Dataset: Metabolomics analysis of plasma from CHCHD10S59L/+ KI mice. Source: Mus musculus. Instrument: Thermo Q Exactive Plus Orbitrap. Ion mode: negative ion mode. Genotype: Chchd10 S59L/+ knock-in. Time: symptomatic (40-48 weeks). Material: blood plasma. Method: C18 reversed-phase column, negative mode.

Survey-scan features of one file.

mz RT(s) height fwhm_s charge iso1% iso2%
192.928 501 2.0e5 201 - - -
118.926 501 2.9e5 2 - - -
309.108 502 4.2e5 3 - - -
185.081 502 2.3e5 14 - - -
198.113 502 5.6e5 3 1 11 -
363.121 502 5.4e5 3 1 18 -
172.097 503 8.2e5 4 - - -
398.102 503 5.0e5 4 - - -
228.124 503 1.7e5 4 - - -
400.098 503 1.5e5 4 - - -
118.926 504 3.0e5 2 - - -
142.086 504 1.7e5 15 - - -
164.927 505 3.7e5 150 - - -
365.139 505 2.3e5 3 1 16 -
146.960 506 4.3e5 18 - - -
315.049 506 2.1e5 3 1 18 -
347.129 506 2.6e5 4 1 18 -
283.083 506 8.1e5 4 1 14 -
118.926 506 3.0e5 2 - - -
138.019 507 7.1e5 4 1 7 -
117.918 507 3.8e5 28 - - -
163.039 507 1.6e5 4 - - -
818.855 507 6.4e5 3 2 90 -
118.926 507 3.0e5 3 - - -
186.077 507 2.2e5 13 - - -
215.092 508 3.8e5 6 1 14 -
157.011 508 2.5e5 139 - - -
102.956 509 4.1e5 38 - - -
215.103 509 2.6e5 5 - - -
118.926 510 3.0e5 1 - - -
495.120 510 1.8e5 4 1 24 -
237.086 510 1.9e5 6 - - -
175.959 511 1.9e5 88 - - -
118.926 511 3.3e5 2 - - -
203.092 511 5.7e5 9 - - -
260.054 512 4.6e5 4 1 13 -
231.087 512 1.5e5 8 - - -
130.086 513 3.9e5 4 - - -
240.085 513 3.8e5 3 1 10 -
247.119 513 1.8e5 5 - - -
219.030 514 2.2e5 7 - - -
242.104 514 3.5e5 6 1 15 -
118.926 514 2.9e5 2 - - -
316.948 514 1.6e5 20 - - -
242.944 515 6.7e5 61 1 6 -
283.130 515 4.2e5 3 1 20 -
248.961 515 3.2e5 38 - - -
177.956 515 2.5e5 138 - - -
180.972 515 3.5e5 37 - - -
187.097 515 3.0e5 5 - - -
160.976 515 2.7e5 51 - - -
184.915 515 1.6e5 46 - - -
146.960 515 4.6e5 11 - - -
158.978 515 3.5e5 91 - - -
240.124 515 2.9e5 4 1 17 -
310.932 515 2.3e5 39 - - -
383.193 515 2.0e5 4 1 22 -
118.926 516 2.9e5 2 - - -
466.185 516 6.4e5 2 1 22 -
288.146 517 3.9e5 4 1 22 -
258.146 517 3.0e5 4 1 18 -
315.042 517 3.1e5 1 - - -
429.083 517 1.7e5 3 - - -
334.045 517 1.5e5 1 - - -
271.092 517 2.5e5 5 - - -
118.926 518 5.7e5 6 - - -
189.120 518 5.5e5 4 - - -
377.136 518 4.6e5 3 - - -
128.034 518 4.5e5 166 - - -
276.083 518 2.9e5 5 - - -
479.178 518 2.6e5 3 - - -
441.209 518 2.6e5 4 - - -
185.912 518 2.5e5 3 - - -
605.324 518 1.8e5 1 - - -
114.933 518 8.2e5 23 - - -
136.891 518 6.4e5 3 - - -
226.108 518 5.2e5 4 - - -
800.389 518 5.2e5 2 - - -
613.268 518 5.0e5 3 1 55 -
666.291 518 4.8e5 3 - - -
302.034 518 4.8e5 3 - - -
531.192 518 4.3e5 4 - - -
58.004 518 3.6e5 2 - - -
278.117 518 2.6e5 3 - - -
97.065 518 2.1e5 4 - - -
315.157 518 2.1e5 20 - - -
185.785 518 2.0e5 4 - - -
58.003 518 2.0e5 1 - - -
649.244 518 1.6e5 2 - - -
598.303 518 9.9e5 3 1 30 -
659.273 518 9.3e5 3 1 35 -
411.192 518 8.3e5 3 1 22 -
61.987 518 7.5e5 6 - - -
217.072 518 5.5e5 5 - - -
616.276 518 5.3e5 3 - - -
165.055 518 5.1e5 8 - - -
672.308 518 4.7e5 3 - - -
488.227 518 3.9e5 4 - - -
117.018 518 3.7e5 3 - - -
186.444 518 3.4e5 3 - - -
